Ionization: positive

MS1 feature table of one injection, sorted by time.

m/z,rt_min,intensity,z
786.537,1.51,8.4e4,-
78.174,1.54,4.9e5,-
822.599,1.54,4.7e5,1
81.505,1.54,4.7e5,-
84.396,1.54,4.4e5,-
824.614,1.54,3.8e5,1
742.573,1.54,3.6e5,1
728.521,1.54,3.5e5,1
685.202,1.54,2.8e5,-
738.542,1.54,2.8e5,1
87.734,1.54,2.6e5,-
730.571,1.54,2.3e5,-
78.503,1.54,2.2e5,-
82.955,1.54,2.2e5,-
888.645,1.54,2.0e5,-
692.521,1.54,2.0e5,1
712.526,1.54,1.9e5,-
85.174,1.54,1.9e5,-
79.840,1.54,1.8e5,-
167.034,1.54,1.7e5,-
263.684,1.54,1.7e5,-
71.085,1.54,1.6e5,-
637.304,1.54,1.5e5,-
90.290,1.54,1.5e5,-
842.659,1.54,1.4e5,-
81.170,1.54,1.4e5,-
879.572,1.54,1.3e5,-
88.064,1.54,1.3e5,-
84.060,1.54,1.3e5,-
92.620,1.54,1.2e5,-
85.841,1.54,1.2e5,-
434.780,1.54,1.1e5,-
263.935,1.54,1.1e5,-
710.510,1.54,1.1e5,-
700.525,1.54,1.0e5,-
81.729,1.54,9.6e4,-
190.144,1.54,9.1e4,-
90.288,1.54,8.8e4,-
79.952,1.54,8.3e4,-
351.243,1.56,4.8e5,-
